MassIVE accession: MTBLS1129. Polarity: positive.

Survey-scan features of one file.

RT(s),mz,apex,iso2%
443,100.510,5.2e3,-
443,494.317,5.1e3,-
444,133.063,4.3e3,-
444,552.330,2.8e3,-
444,143.959,7.1e3,-
444,669.414,5.0e3,-
444,186.981,3.9e3,-
444,461.287,3.5e3,-
444,478.326,5.8e3,-
444,614.480,4.6e3,-
444,184.002,3.6e3,-
444,461.280,3.1e3,-
445,735.414,6.8e3,-
445,261.130,6.7e3,-
445,229.139,6.0e3,-
445,470.421,5.1e3,-
445,359.241,4.5e3,-
445,383.204,3.6e3,-
445,145.954,3.0e3,-
445,514.325,9.0e3,-
445,425.215,5.1e3,-
445,362.237,3.6e3,-
445,236.070,2.9e3,-
446,134.117,4.6e3,-
446,104.106,1.5e4,-
446,494.355,6.0e3,-
446,288.670,4.8e3,-
446,201.975,3.5e3,-
446,560.369,2.2e4,-
446,570.456,5.2e3,-
446,515.351,3.7e3,-
447,730.525,3.3e3,-
447,546.484,6.9e3,-
447,526.430,6.5e3,-
447,354.289,4.8e3,-
447,735.395,3.7e3,-
448,435.179,9.1e3,-
448,383.165,8.0e3,-
448,752.520,4.6e3,-
448,717.414,4.5e3,53
448,536.411,3.8e3,-
448,389.165,3.5e3,-
448,115.053,3.5e3,-
448,399.767,3.3e3,-
448,753.571,3.1e3,-
448,467.116,2.9e3,-
448,351.217,2.1e4,16
448,518.360,2.1e4,14
448,293.226,1.0e4,-
448,783.566,8.8e3,-
448,329.577,5.1e3,-
448,247.167,4.6e3,-
448,725.553,4.5e3,-
448,383.277,4.1e3,-
448,453.153,3.7e3,-
448,389.174,3.4e3,-
448,218.151,3.4e3,-
448,506.492,3.3e3,-
448,828.550,3.2e3,-
448,419.205,3.1e3,-
448,128.061,3.1e3,-
448,382.164,2.9e3,-
448,802.538,2.9e3,-
448,273.183,2.8e3,-
448,828.541,3.6e3,-
448,453.161,3.4e3,-
449,305.248,9.1e3,-
449,599.503,3.1e3,-
449,502.324,7.4e3,-
449,354.283,5.0e3,-
449,460.269,3.6e3,-
449,677.400,3.1e3,-
449,163.098,3.0e3,-
449,487.359,2.9e3,-
449,562.418,5.4e3,-
450,679.416,6.6e3,-
450,491.274,5.9e3,-
450,445.332,3.5e3,-
450,332.333,1.8e4,-
450,151.033,6.9e3,-
450,241.882,6.2e3,-
451,399.308,5.6e3,-
451,377.324,2.8e3,-
451,256.263,1.6e4,-
451,355.283,7.5e3,-
451,337.103,4.6e3,-
451,516.389,3.7e3,-
451,229.142,6.3e3,-
452,217.104,8.5e3,-
452,381.298,4.5e3,-
452,166.106,4.1e3,-
452,111.091,3.3e3,-
452,378.296,6.8e3,-
452,146.980,5.7e3,-
452,182.962,4.7e3,-
452,403.284,3.0e3,-
452,311.149,5.3e3,-
452,219.210,4.8e3,-
453,237.222,1.3e4,-
453,383.279,3.6e3,-
453,735.670,2.3e4,-
453,796.546,1.1e4,14
454,742.775,1.7e4,-
454,378.184,1.1e4,-
454,360.209,1.0e4,-
454,755.492,5.5e3,-
454,697.297,3.4e3,-
454,781.393,3.1e3,-
454,473.416,2.2e4,-
454,159.076,1.8e4,-
454,804.396,1.2e4,11
454,753.355,1.2e4,44
454,529.251,7.5e3,-
454,703.448,5.0e3,-
454,585.317,3.7e3,-
454,490.216,3.0e3,-
454,325.138,8.9e3,-
454,414.298,5.7e3,-
454,805.409,4.8e3,-
454,471.333,4.3e3,-
455,510.451,2.1e4,-
455,757.373,3.6e3,-
455,588.443,2.9e3,-
455,605.549,1.1e4,-
455,592.469,5.3e3,-
455,376.181,3.7e3,-
455,191.179,3.1e3,-
455,346.275,3.0e3,-
455,712.451,2.4e4,-
455,327.217,2.4e4,-
455,118.065,2.1e4,-
455,703.572,2.0e4,-
455,235.169,1.9e4,-
455,147.044,1.7e4,-
455,739.390,1.7e4,-
455,669.414,1.6e4,9
455,359.166,1.5e4,-
455,627.533,1.3e4,-
455,687.387,1.1e4,47
455,705.587,1.1e4,-
455,203.107,9.8e3,-
455,367.191,8.7e3,-
455,719.175,8.6e3,-
455,411.181,8.2e3,-
455,277.178,6.5e3,-
455,813.681,6.4e3,27
455,128.062,5.5e3,-
455,433.195,5.5e3,-
455,165.054,5.5e3,-
455,115.053,5.2e3,-
455,223.170,5.1e3,-
455,249.185,4.4e3,-
455,131.086,4.4e3,-
455,188.083,4.2e3,-
455,135.116,4.0e3,-
455,358.163,4.0e3,-
455,629.546,4.0e3,-
455,177.164,3.9e3,-
455,575.503,3.7e3,-
455,171.116,3.6e3,-
455,751.349,3.6e3,-
455,121.100,3.1e3,-
455,443.122,2.9e3,-
455,493.186,2.9e3,-
456,788.613,1.5e4,-
456,603.532,1.2e4,-
456,731.602,1.1e4,-
456,207.136,1.0e4,-
456,577.519,7.3e3,-
456,762.589,5.9e3,-
456,633.519,5.8e3,-
456,753.579,5.2e3,-
456,245.227,5.1e3,-
456,768.549,4.4e3,-
456,209.152,3.8e3,-
456,675.428,3.6e3,-
456,91.054,3.4e3,-
456,161.096,3.1e3,-
456,105.069,3.0e3,-
456,752.531,8.4e3,-
456,802.531,7.5e3,-
456,383.205,4.3e3,-
456,835.656,2.9e3,-
456,417.197,3.4e3,-
456,524.305,3.4e3,-
457,502.326,1.9e4,-
457,429.157,3.3e3,-
457,715.665,3.4e3,-
457,731.365,1.5e4,-
457,738.467,1.1e4,-
457,171.138,4.5e3,-
457,506.494,3.2e3,-
457,313.272,1.6e4,-
457,482.357,1.4e4,-
457,504.345,4.5e3,-
457,448.364,4.5e3,-
458,504.339,4.2e3,-
458,354.288,4.9e3,-
458,163.098,3.3e3,-
458,357.137,5.6e3,-
458,472.360,5.6e3,-
458,149.082,5.1e3,-
458,384.311,3.2e3,-
458,284.295,2.8e3,-
459,516.381,3.8e3,-
459,428.336,6.7e3,-
459,229.142,6.6e3,-
459,524.408,4.2e3,-
459,584.326,3.7e3,-
459,460.274,3.6e3,-
459,516.386,3.4e3,-
459,230.141,3.2e3,-
459,133.063,4.3e3,-
459,174.127,4.2e3,-
459,111.091,3.6e3,-
460,387.182,1.4e4,33
460,369.208,9.0e3,-
460,552.402,6.8e3,-
460,735.569,3.8e3,-
460,506.360,3.3e3,-
460,375.229,1.4e4,-
460,583.322,1.3e4,-
460,218.151,3.9e3,-
461,624.318,6.6e3,-
461,574.383,7.6e3,-
461,744.553,5.7e3,-
461,601.517,4.0e3,-
461,259.242,3.5e3,-
461,376.318,1.6e4,-
461,546.486,1.5e4,-
461,393.201,1.4e4,-
461,360.221,8.3e3,-
461,565.312,8.0e3,-
461,437.198,7.7e3,-
461,758.564,6.9e3,-
461,179.142,5.1e3,-
461,790.551,4.6e3,-
461,414.271,4.0e3,-
461,709.373,3.7e3,-
461,625.516,3.6e3,-
461,599.502,3.6e3,-
461,135.117,3.5e3,-
461,165.126,3.4e3,-
461,870.516,2.9e3,-
462,335.165,1.9e4,-
462,727.568,1.7e4,-
462,850.551,1.6e4,27
462,835.660,1.2e4,25
462,781.554,1.1e4,-
462,834.597,1.1e4,-
462,854.561,1.1e4,15
462,447.248,1.0e4,-
462,766.562,9.5e3,-
462,639.390,9.4e3,-
462,707.371,9.4e3,-
462,344.242,9.3e3,18
462,469.231,9.3e3,-
462,461.187,9.0e3,-
462,437.193,8.3e3,13
462,876.571,8.1e3,43
462,407.256,7.6e3,-
462,798.545,7.5e3,-
462,161.132,6.9e3,-
462,645.298,6.7e3,-
462,175.148,6.7e3,-
462,824.549,6.4e3,-
462,341.161,6.1e3,-
462,189.164,5.7e3,-
462,614.451,5.6e3,-
462,193.158,5.4e3,-
462,147.116,5.1e3,-
462,723.496,4.9e3,-
462,207.176,4.8e3,-
462,833.583,4.8e3,-
462,163.148,4.7e3,-
462,782.851,4.6e3,-
462,303.216,4.6e3,-
462,740.548,3.9e3,-
462,722.507,3.7e3,-
462,221.227,3.6e3,-
462,769.563,3.5e3,-
462,465.238,3.5e3,-
462,158.154,3.2e3,-
462,119.085,3.1e3,-
462,860.615,3.1e3,-
462,794.506,3.1e3,-
462,735.587,3.1e3,-
462,741.547,3.0e3,-
462,775.360,3.0e3,-
462,105.070,3.0e3,-
462,321.229,3.0e3,-
462,622.437,2.9e3,-
462,441.296,2.8e3,-
462,498.451,9.5e3,-
462,641.377,4.5e3,-
462,776.524,4.4e3,-
462,700.499,4.0e3,-
462,334.163,3.8e3,-
462,867.537,3.8e3,-
462,724.516,3.5e3,-
462,443.251,3.1e3,-
462,820.509,3.1e3,-
462,909.540,3.7e3,-
462,578.518,3.7e3,-
462,741.536,3.1e3,-
462,457.349,4.5e3,-
463,709.492,4.6e3,-
463,357.300,7.0e3,-
463,626.399,4.9e3,-
463,236.070,3.6e3,-
464,429.300,9.5e3,-
464,716.544,4.3e3,-
464,718.549,3.3e3,-
464,762.588,6.5e3,-
464,415.234,4.3e3,-
464,485.360,5.4e3,-
464,353.265,5.2e3,-
465,354.282,6.1e3,-
465,672.524,5.9e3,-
465,735.569,4.1e3,-
466,460.268,3.8e3,-
466,220.023,3.3e3,-
466,578.522,3.1e3,-
466,229.139,7.4e3,-
467,709.491,4.9e3,-
467,369.341,4.1e3,-
467,766.536,3.2e3,-
467,633.454,2.9e3,-
467,369.349,4.3e3,-
467,577.413,1.5e4,-
467,628.505,8.2e3,-
467,554.322,4.7e3,-
467,492.344,4.0e3,-
468,210.127,9.5e3,-
468,104.107,1.7e4,-
468,584.473,9.2e3,-
468,384.311,3.7e3,-
468,589.428,3.7e3,-
468,281.212,3.5e3,-
468,811.591,4.2e3,-
468,534.389,3.8e3,-
469,331.262,1.8e4,-
469,375.228,1.1e4,-
469,387.182,5.5e3,-
469,220.026,3.4e3,-
469,538.484,5.7e3,-
469,236.073,4.8e3,-
469,471.328,4.1e3,-
469,624.322,3.6e3,-
469,628.537,3.6e3,-
469,515.358,3.4e3,-
469,622.444,2.8e3,-
470,357.299,1.6e4,-
470,379.282,1.5e4,-
470,540.447,1.1e4,-
470,744.557,6.7e3,-
470,545.400,4.8e3,-
470,69.994,4.6e3,-
470,358.307,4.0e3,-
470,218.151,3.9e3,-
470,441.254,3.8e3,-
470,766.537,3.6e3,-
470,536.371,1.7e4,-
470,265.253,1.1e4,-
470,558.353,6.8e3,-
470,438.502,3.6e3,-
471,501.374,8.1e3,-
471,229.142,7.8e3,-
471,484.471,4.4e3,-
471,496.419,7.5e3,-
471,167.988,5.0e3,-
471,578.417,1.9e4,-
471,600.400,8.9e3,-
471,289.250,6.4e3,-
471,354.288,6.3e3,-
471,345.210,5.4e3,-
471,400.304,4.4e3,-
471,833.586,3.9e3,-
472,457.349,1.2e4,-
472,351.225,1.0e4,-
472,732.597,4.5e3,-
472,91.505,1.8e4,-
472,790.540,4.3e3,-
472,452.396,4.1e3,-
472,435.369,3.3e3,-
472,559.374,2.9e3,-
472,371.101,8.0e3,22
472,355.068,6.7e3,-
472,754.539,4.8e3,-
472,218.151,4.0e3,-
473,391.341,4.8e3,-
473,460.270,4.1e3,-
473,248.059,3.5e3,-
473,562.125,3.3e3,-
473,494.316,8.6e3,-
473,100.957,7.8e3,-
473,539.350,6.6e3,-
473,284.910,4.6e3,-
473,91.008,3.8e3,-
473,92.504,3.0e3,-
